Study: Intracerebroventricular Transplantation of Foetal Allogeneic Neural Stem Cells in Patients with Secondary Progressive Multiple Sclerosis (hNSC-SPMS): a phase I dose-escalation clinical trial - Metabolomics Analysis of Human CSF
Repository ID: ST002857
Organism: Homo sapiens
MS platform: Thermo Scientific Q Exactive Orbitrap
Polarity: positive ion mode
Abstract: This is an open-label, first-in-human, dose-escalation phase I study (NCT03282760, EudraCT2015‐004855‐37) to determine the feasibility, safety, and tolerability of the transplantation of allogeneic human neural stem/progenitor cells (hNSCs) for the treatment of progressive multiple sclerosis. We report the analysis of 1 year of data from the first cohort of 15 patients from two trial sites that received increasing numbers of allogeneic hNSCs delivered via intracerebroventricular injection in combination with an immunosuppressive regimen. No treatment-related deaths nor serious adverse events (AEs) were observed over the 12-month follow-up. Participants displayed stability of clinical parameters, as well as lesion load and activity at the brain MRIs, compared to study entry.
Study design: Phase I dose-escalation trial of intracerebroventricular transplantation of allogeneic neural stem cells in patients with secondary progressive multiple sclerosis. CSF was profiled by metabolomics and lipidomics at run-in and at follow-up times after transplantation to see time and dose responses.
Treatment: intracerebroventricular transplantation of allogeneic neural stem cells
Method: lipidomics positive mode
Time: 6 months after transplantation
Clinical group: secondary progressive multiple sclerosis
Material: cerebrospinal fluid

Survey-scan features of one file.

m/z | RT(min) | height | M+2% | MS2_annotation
132.0768 | 0.18 | 4.3e6 | - |
162.1124 | 0.18 | 3.3e6 | - | C7H16NO3+
204.1230 | 0.18 | 1.0e6 | - |
147.0764 | 0.18 | 9.0e5 | - | Glutamine, C5H10N2O3 [M+H]+
338.9205 | 0.18 | 4.1e5 | - |
316.9387 | 0.18 | 3.1e5 | - |
256.8205 | 0.20 | 1.0e7 | - |
254.8235 | 0.20 | 7.7e6 | - |
196.8651 | 0.20 | 4.7e6 | - |
198.8621 | 0.20 | 4.7e6 | - |
396.7823 | 0.20 | 2.8e6 | - |
383.1158 | 0.20 | 1.5e6 | - |
514.6966 | 0.20 | 1.1e6 | - |
282.8621 | 0.20 | 1.0e6 | - |
169.0583 | 0.20 | 8.8e5 | - | C5H10N2O3 [M+Na]+
572.6553 | 0.20 | 8.7e5 | - |
570.6582 | 0.20 | 7.6e5 | - |
272.7946 | 0.20 | 7.2e5 | - |
458.7350 | 0.20 | 6.5e5 | - |
400.7764 | 0.20 | 6.1e5 | - |
516.6937 | 0.20 | 5.7e5 | - |
241.1546 | 0.20 | 5.0e5 | - |
270.7975 | 0.20 | 4.8e5 | - |
308.8786 | 0.20 | 4.6e5 | - |
229.1547 | 0.20 | 4.6e5 | - |
310.8757 | 0.20 | 4.3e5 | - |
628.6166 | 0.20 | 4.1e5 | - |
276.9616 | 0.20 | 4.0e5 | - |
506.6264 | 0.20 | 3.8e5 | - |
388.7117 | 0.20 | 3.8e5 | - |
181.0083 | 0.20 | 3.3e5 | - |
504.6290 | 0.20 | 3.1e5 | - |
252.9170 | 0.20 | 2.4e5 | - |
448.8400 | 0.20 | 2.3e5 | - |
485.1123 | 0.22 | 1.3e6 | - |
219.0266 | 0.22 | 1.3e6 | - |
178.8989 | 0.22 | 9.0e5 | - |
236.8576 | 0.22 | 8.2e5 | - |
238.8546 | 0.22 | 7.8e5 | - |
354.7717 | 0.22 | 7.1e5 | - |
305.1570 | 0.22 | 5.9e5 | - |
302.8291 | 0.22 | 5.8e5 | - |
412.7304 | 0.22 | 5.7e5 | - |
414.7275 | 0.22 | 5.0e5 | - |
262.8991 | 0.22 | 5.0e5 | - |
247.9543 | 0.22 | 4.8e5 | - |
393.2093 | 0.22 | 4.3e5 | - |
502.7465 | 0.22 | 3.5e5 | - |
443.8776 | 0.22 | 2.7e5 | - |
478.7024 | 0.22 | 2.6e5 | - |
494.7595 | 0.22 | 2.5e5 | - |
642.7082 | 0.22 | 2.3e5 | - |
385.9188 | 0.22 | 2.2e5 | - |
304.8262 | 0.24 | 5.7e5 | - |
610.8744 | 0.24 | 5.0e5 | - |
388.9093 | 0.24 | 4.1e5 | - |
750.8362 | 0.24 | 3.6e5 | - |
888.8003 | 0.24 | 3.1e5 | - |
438.9707 | 0.24 | 3.0e5 | - |
666.7528 | 0.24 | 2.6e5 | - |
331.0029 | 0.26 | 3.3e5 | - |
164.9205 | 0.26 | 2.2e5 | - |
220.9095 | 0.28 | 1.0e7 | 65 |
420.8266 | 0.28 | 4.2e6 | - |
418.8296 | 0.28 | 3.4e6 | - |
278.8681 | 0.28 | 3.1e6 | - |
280.8651 | 0.28 | 3.0e6 | - |
478.7854 | 0.28 | 2.3e6 | - |
560.7885 | 0.28 | 2.1e6 | - |
422.8237 | 0.28 | 2.0e6 | - |
454.7408 | 0.28 | 2.0e6 | - |
360.8710 | 0.28 | 1.9e6 | - |
398.7793 | 0.28 | 1.9e6 | - |
394.7853 | 0.28 | 1.8e6 | - |
338.8238 | 0.28 | 1.8e6 | - |
536.7441 | 0.28 | 1.6e6 | - |
456.7378 | 0.28 | 1.5e6 | - |
480.7825 | 0.28 | 1.5e6 | - |
476.7885 | 0.28 | 1.4e6 | - |
135.0029 | 0.28 | 1.4e6 | - |
618.7469 | 0.28 | 1.4e6 | - |
304.9096 | 0.28 | 1.3e6 | - |
538.7411 | 0.28 | 1.3e6 | - |
336.8265 | 0.28 | 1.3e6 | - |
512.6997 | 0.28 | 1.3e6 | - |
558.7914 | 0.28 | 1.3e6 | - |
274.9644 | 0.28 | 1.2e6 | - |
504.8269 | 0.28 | 1.2e6 | - |
452.7438 | 0.28 | 1.1e6 | - |
224.9035 | 0.28 | 1.1e6 | - |
620.7440 | 0.28 | 1.1e6 | - |
594.7025 | 0.28 | 1.1e6 | - |
244.0793 | 0.28 | 1.0e6 | - |
596.6996 | 0.28 | 1.0e6 | - |
534.7471 | 0.28 | 9.2e5 | - |
700.7498 | 0.28 | 8.9e5 | - |
644.7883 | 0.28 | 8.9e5 | - |
676.7055 | 0.28 | 8.8e5 | - |
340.8208 | 0.28 | 8.7e5 | - |
678.7025 | 0.28 | 7.7e5 | - |
